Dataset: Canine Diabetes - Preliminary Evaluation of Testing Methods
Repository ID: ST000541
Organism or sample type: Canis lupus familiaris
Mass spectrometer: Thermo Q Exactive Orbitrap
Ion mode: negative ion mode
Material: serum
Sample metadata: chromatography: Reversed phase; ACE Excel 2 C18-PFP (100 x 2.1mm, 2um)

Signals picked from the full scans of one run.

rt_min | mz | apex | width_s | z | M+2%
8.25 | 145.0870 | 1.1e5 | 3 | - | -
8.25 | 261.1238 | 8.3e4 | 2 | 1 | -
8.25 | 279.9895 | 2.1e5 | 4 | 1 | -
8.25 | 340.9947 | 1.3e5 | 3 | - | -
8.25 | 231.0323 | 8.8e4 | 8 | - | -
8.26 | 92.0067 | 2.5e5 | 17 | - | -
8.26 | 74.0237 | 1.4e5 | 1 | - | -
8.26 | 306.1015 | 2.9e5 | 2 | 1 | 5
8.26 | 164.8362 | 2.9e5 | 6 | 1 | -
8.26 | 188.0931 | 9.9e4 | 3 | - | -
8.27 | 157.0871 | 1.6e5 | 2 | - | -
8.27 | 322.0243 | 2.3e5 | 2 | 1 | -
8.27 | 250.0252 | 2.2e5 | 2 | 1 | 29
8.27 | 74.0238 | 1.9e5 | 2 | - | -
8.27 | 228.0433 | 1.8e5 | 2 | 1 | 37
8.27 | 328.0414 | 1.3e5 | 2 | - | -
8.28 | 371.1345 | 1.6e5 | 3 | 1 | -
8.29 | 250.0720 | 2.6e5 | 2 | 1 | -
8.31 | 332.1252 | 1.1e5 | 2 | 1 | -
8.31 | 199.0975 | 9.8e4 | 2 | - | -
8.32 | 263.0230 | 1.7e5 | 3 | 1 | -
8.32 | 185.0279 | 9.2e4 | 3 | - | -
8.33 | 288.0989 | 1.4e5 | 2 | 1 | -
8.34 | 247.1186 | 2.6e5 | 2 | 1 | -
8.34 | 202.1084 | 1.4e5 | 2 | 1 | -
8.35 | 325.0896 | 1.5e5 | 2 | 1 | -
8.35 | 242.0129 | 9.6e4 | 4 | 1 | -
8.36 | 92.0250 | 1.6e5 | 24 | - | -
8.37 | 171.0664 | 1.0e5 | 2 | - | -
8.37 | 225.1132 | 8.3e4 | 2 | 1 | -
8.37 | 184.0977 | 7.8e4 | 2 | 1 | -
8.37 | 213.9638 | 1.2e5 | 4 | 1 | 10
8.38 | 308.1172 | 2.1e5 | 2 | 1 | -
8.38 | 115.0764 | 5.8e5 | 2 | 1 | -
8.39 | 232.9145 | 1.0e5 | 51 | - | -
8.40 | 129.9758 | 9.9e4 | 16 | - | -
8.41 | 236.0928 | 1.2e5 | 2 | 1 | -
8.42 | 165.0557 | 2.6e5 | 2 | - | -
8.42 | 186.1135 | 9.3e4 | 2 | - | -
8.43 | 202.1086 | 2.6e5 | 2 | 1 | -
8.43 | 217.1080 | 1.1e5 | 2 | 1 | -
8.43 | 207.0774 | 3.0e5 | 2 | 1 | -
8.43 | 164.0718 | 2.2e5 | 2 | 1 | -
8.44 | 302.1145 | 2.4e5 | 2 | 1 | -
8.45 | 243.9742 | 5.0e5 | 3 | 1 | 9
8.45 | 258.0383 | 9.9e4 | 2 | - | -
8.45 | 75.0267 | 5.4e5 | 2 | 1 | 6
8.45 | 334.0278 | 4.4e5 | 2 | 1 | 6
8.45 | 262.0284 | 4.0e5 | 2 | 1 | 36
8.45 | 84.0449 | 2.9e5 | 2 | 1 | -
8.45 | 340.0446 | 2.7e5 | 2 | 1 | -
8.45 | 409.1471 | 2.3e5 | 1 | 1 | 10
8.45 | 431.1290 | 2.0e5 | 1 | 1 | 9
8.45 | 240.0467 | 1.9e5 | 2 | 1 | 34
8.45 | 220.0649 | 1.2e5 | 3 | 1 | -
8.45 | 402.0152 | 1.1e5 | 2 | 1 | -
8.45 | 289.0477 | 8.8e4 | 2 | - | -
8.45 | 231.0075 | 1.8e5 | 3 | - | -
8.46 | 279.0179 | 4.2e5 | 3 | 1 | 5
8.48 | 230.0128 | 4.8e5 | 4 | - | -
8.48 | 261.1343 | 7.8e4 | 2 | - | -
8.49 | 537.1975 | 9.5e4 | 2 | 1 | -
8.49 | 197.9632 | 8.6e4 | 24 | - | -
8.49 | 186.1135 | 1.6e5 | 2 | 1 | -
8.49 | 92.0250 | 1.6e5 | 4 | - | -
8.49 | 119.9470 | 1.0e5 | 31 | - | -
8.49 | 233.0432 | 1.7e5 | 2 | 1 | -
8.50 | 172.0980 | 1.4e5 | 2 | - | -
8.50 | 170.8709 | 2.5e5 | 3 | - | -
8.50 | 71.0130 | 9.5e4 | 1 | - | -
8.51 | 290.0411 | 4.2e5 | 2 | 1 | 32
8.51 | 257.9341 | 1.5e5 | 2 | - | -
8.51 | 158.8467 | 1.4e5 | 2 | - | -
8.51 | 115.0035 | 6.6e5 | 2 | 1 | -
8.51 | 316.0348 | 5.5e5 | 2 | 1 | -
8.51 | 487.1545 | 4.9e5 | 2 | 1 | 4
8.51 | 114.0194 | 4.4e5 | 2 | 1 | -
8.51 | 322.0517 | 4.1e5 | 2 | 1 | -
8.51 | 384.0225 | 2.0e5 | 2 | 1 | -
8.51 | 362.0405 | 1.4e5 | 2 | 1 | -
8.51 | 71.0131 | 1.1e5 | 1 | - | -
8.52 | 164.8361 | 6.5e5 | 2 | 1 | 11
8.52 | 170.8334 | 1.0e5 | 3 | - | -
8.52 | 157.0870 | 3.0e5 | 2 | 1 | -
8.52 | 128.8782 | 8.1e4 | 3 | - | -
8.52 | 168.8362 | 7.9e4 | 3 | - | -
8.52 | 184.0979 | 2.0e5 | 2 | 1 | -
8.52 | 172.8679 | 1.6e5 | 3 | - | -
8.52 | 243.0329 | 1.5e5 | 3 | 1 | -
8.52 | 126.8811 | 1.4e5 | 3 | - | -
8.53 | 309.1012 | 6.7e5 | 3 | 1 | 5
8.53 | 361.2232 | 1.4e5 | 4 | - | -
8.54 | 261.1343 | 8.3e4 | 2 | 1 | -
8.55 | 219.0273 | 8.8e4 | 2 | 1 | -
8.55 | 107.0501 | 2.1e5 | 2 | 1 | -
8.55 | 257.0342 | 1.9e5 | 2 | 1 | -
8.55 | 119.9471 | 1.0e5 | 14 | - | -
8.56 | 263.0511 | 1.1e5 | 2 | - | -
8.57 | 175.0974 | 4.7e5 | 3 | 1 | -
8.60 | 232.0283 | 2.9e5 | 3 | 1 | 6
